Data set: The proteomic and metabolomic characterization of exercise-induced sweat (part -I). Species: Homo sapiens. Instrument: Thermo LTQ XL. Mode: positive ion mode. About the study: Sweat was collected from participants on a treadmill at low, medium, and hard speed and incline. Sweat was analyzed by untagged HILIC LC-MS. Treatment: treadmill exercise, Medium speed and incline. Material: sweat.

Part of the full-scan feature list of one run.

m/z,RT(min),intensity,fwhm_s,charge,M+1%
175.119,7.21,4.7e6,3,1,7
249.045,7.21,1.3e6,3,-,-
369.247,7.21,1.9e5,2,-,-
75.100,7.22,1.9e5,9,-,-
186.888,7.24,1.5e5,1,-,-
72.081,7.25,1.5e5,4,-,-
186.880,7.27,2.0e5,1,-,-
90.091,7.28,1.6e5,3,-,-
90.055,7.28,1.6e5,8,-,-
124.086,7.31,2.3e5,4,-,-
86.096,7.32,1.4e5,6,-,-
148.116,7.35,1.9e5,2,-,-
185.127,7.36,4.3e5,4,-,-
155.127,7.36,8.5e6,2,-,-
147.113,7.36,2.8e6,2,-,-
137.103,7.36,6.6e5,2,-,-
130.086,7.36,3.3e5,2,-,-
154.124,7.36,2.8e5,2,-,-
175.119,7.36,2.7e5,4,-,-
72.080,7.37,1.4e5,1,-,-
84.081,7.37,1.4e5,1,-,-
75.099,7.39,2.0e5,2,-,-
90.092,7.39,1.6e5,17,-,-
133.097,7.42,6.5e6,3,1,6
115.086,7.42,9.8e5,4,-,-
285.119,7.42,2.9e5,3,-,-
72.081,7.42,1.3e5,4,-,-
116.070,7.43,9.2e5,3,-,-
86.096,7.43,1.4e5,4,-,-
156.076,7.43,2.4e5,3,-,-
70.065,7.44,1.8e5,6,-,-
139.119,7.46,1.5e5,8,-,-
186.861,7.47,1.5e5,1,-,-
72.081,7.48,1.4e5,3,-,-
86.096,7.49,1.4e5,1,-,-
124.086,7.51,1.6e5,3,-,-
90.055,7.51,2.3e5,23,-,-
139.118,7.51,1.5e5,4,-,-
72.080,7.55,1.6e5,2,-,-
139.118,7.57,1.6e5,2,-,-
124.087,7.57,1.5e5,1,-,-
75.100,7.63,2.4e5,14,-,-
124.087,7.67,1.4e5,4,-,-
195.122,7.68,2.8e5,14,-,-
186.885,7.72,1.7e5,2,-,-
87.091,7.73,2.2e5,19,-,-
139.118,7.73,1.3e5,4,-,-
186.861,7.74,1.9e5,1,-,-
124.087,7.74,1.5e5,2,-,-
72.081,7.75,1.5e5,5,-,-
72.081,7.79,1.8e5,3,-,-
139.118,7.83,2.0e5,1,-,-
124.086,7.83,1.3e5,2,-,-
86.096,7.83,1.7e5,18,-,-
90.091,7.84,1.8e5,22,-,-
75.100,7.87,2.1e5,11,-,-
72.080,7.88,1.6e5,1,-,-
139.118,7.89,1.5e5,1,-,-
115.086,7.94,1.8e5,5,-,-
124.087,7.95,1.7e5,6,-,-
72.081,7.97,1.5e5,5,-,-
115.086,8.02,1.6e5,5,-,-
90.091,8.02,1.6e5,5,-,-
186.867,8.03,2.4e5,2,-,-
90.091,8.13,1.7e5,4,-,-
186.871,8.13,2.1e5,1,-,-
75.100,8.15,1.7e5,9,-,-
186.879,8.15,1.7e5,1,-,-
87.091,8.17,1.8e5,7,-,-
86.096,8.17,1.9e5,4,-,-
90.091,8.18,1.5e5,2,-,-
116.070,8.19,1.9e5,4,-,-
115.086,8.19,1.5e5,1,-,-
151.035,8.20,1.6e6,10,-,-
153.033,8.21,2.7e5,8,-,-
110.008,8.22,2.1e5,8,-,-
90.091,8.22,1.8e5,1,-,-
186.867,8.23,2.1e5,2,-,-
152.036,8.25,1.9e5,6,-,-
87.091,8.28,2.0e5,3,-,-
75.100,8.35,1.9e5,10,-,-
86.096,8.35,1.4e5,4,-,-
186.881,8.36,2.1e5,1,-,-
116.070,8.37,2.0e5,5,-,-
74.096,8.37,4.2e6,296,-,-
90.091,8.41,1.8e5,2,-,-
116.070,8.41,2.3e5,2,-,-
90.055,8.41,2.3e5,5,-,-
86.096,8.44,1.7e5,5,-,-
186.875,8.45,1.8e5,1,-,-
90.091,8.47,1.4e5,4,-,-
186.875,8.49,2.1e5,1,-,-
72.081,8.50,1.7e5,5,-,-
124.087,8.53,1.6e5,4,-,-
116.070,8.55,1.7e5,10,-,-
73.076,8.56,1.6e5,1,-,-
186.874,8.57,1.9e5,1,-,-
90.091,8.57,1.8e5,5,-,-
88.075,8.59,5.2e5,110,-,-
86.096,8.62,1.8e5,4,-,-
87.091,8.65,2.0e5,26,-,-
186.871,8.65,2.0e5,1,-,-
72.081,8.69,1.8e5,2,-,-
86.096,8.69,1.5e5,1,-,-
86.096,8.72,1.7e5,1,-,-
90.091,8.73,1.6e5,9,-,-
195.122,8.74,2.9e5,29,-,-
86.096,8.74,1.9e5,1,-,-
116.070,8.75,2.1e5,11,-,-
90.055,8.76,2.4e5,31,-,-
90.091,8.86,1.7e5,2,-,-
90.091,8.90,1.5e5,2,-,-
86.096,8.93,1.6e5,3,-,-
186.873,8.94,2.1e5,2,-,-
86.096,9.03,1.6e5,4,-,-
90.091,9.08,2.0e5,9,-,-
75.100,9.09,1.9e5,18,-,-
186.867,9.10,2.2e5,2,-,-
116.070,9.21,1.6e5,8,-,-
75.099,9.23,1.7e5,4,-,-
186.864,9.23,2.0e5,2,-,-
90.055,9.24,2.4e5,15,-,-
124.086,9.25,1.4e5,2,-,-
195.122,9.27,2.5e5,9,-,-
75.100,9.29,1.9e5,6,-,-
86.096,9.29,1.9e5,2,-,-
186.891,9.36,2.1e5,2,-,-
186.880,9.39,2.1e5,1,-,-
72.081,9.43,1.6e5,1,-,-
139.118,9.44,1.6e5,2,-,-
86.096,9.47,1.5e5,4,-,-
75.099,9.48,1.4e5,4,-,-
186.852,9.49,1.4e5,1,-,-
186.872,9.54,1.9e5,1,-,-
73.076,9.56,1.6e5,2,-,-
75.100,9.59,1.4e5,1,-,-
116.070,9.61,1.5e5,2,-,-
86.096,9.61,1.6e5,2,-,-
90.091,9.61,1.5e5,2,-,-
75.099,9.64,1.9e5,4,-,-
186.877,9.64,2.0e5,2,-,-
116.070,9.66,1.6e5,4,-,-
75.100,9.73,2.0e5,4,-,-
186.878,9.73,1.9e5,1,-,-
116.070,9.74,1.7e5,1,-,-
100.112,9.78,9.6e5,209,-,-
124.087,9.78,1.7e5,2,-,-
75.100,9.81,1.6e5,4,-,-
72.081,9.85,1.4e5,1,-,-
116.070,9.86,5.4e5,1,-,-
90.055,9.86,3.7e5,3,-,-
86.096,9.87,1.9e5,2,-,-
87.091,9.89,1.8e5,8,-,-
75.100,9.94,1.6e5,4,-,-
116.070,10.01,2.0e5,1,-,-
186.869,10.03,1.8e5,2,-,-
186.882,10.07,2.5e5,1,-,-
75.100,10.08,2.0e5,9,-,-
186.877,10.08,2.1e5,2,-,-
87.091,10.09,2.3e5,5,-,-
86.096,10.11,1.5e5,2,-,-
116.071,10.14,1.8e5,3,-,-
72.081,10.14,1.4e5,3,-,-
73.076,10.15,1.4e5,1,-,-
75.100,10.17,2.1e5,4,-,-
186.893,10.19,1.5e5,2,-,-
87.091,10.20,1.4e5,3,-,-
186.874,10.22,2.0e5,3,-,-
86.096,10.24,1.6e5,1,-,-
87.092,10.28,1.3e5,2,-,-
75.100,10.33,1.5e5,2,-,-
73.076,10.42,1.5e5,2,-,-
86.096,10.43,1.4e5,1,-,-
87.091,10.44,1.7e5,4,-,-
75.100,10.44,1.4e5,2,-,-
83.060,10.50,1.5e5,2,-,-
186.883,10.52,2.4e5,2,-,-
186.867,10.53,2.1e5,2,-,-
73.076,10.56,1.5e5,1,-,-
167.012,10.58,1.6e5,1,-,-
186.858,10.59,2.5e5,3,-,-
139.118,10.60,2.8e5,2,-,-
74.060,10.61,2.7e5,21,-,-
115.086,10.62,3.6e5,1,-,-
75.100,10.63,1.6e5,2,-,-
73.076,10.64,1.5e5,1,-,-
186.883,10.66,2.4e5,1,-,-
87.091,10.67,2.2e5,1,-,-
115.086,10.70,2.6e5,2,-,-
61.039,10.70,3.2e5,4,-,-
76.039,10.71,1.6e5,2,-,-
208.039,10.71,1.6e5,1,-,-
171.005,10.72,1.8e5,2,-,-
167.012,10.73,7.0e6,12,1,5
185.023,10.73,2.2e5,1,-,-
255.944,10.73,5.1e5,7,-,-
86.096,10.74,2.0e5,3,-,-
90.525,10.74,1.4e5,1,-,-
213.018,10.74,3.9e5,7,-,-
125.986,10.75,2.6e6,13,-,-
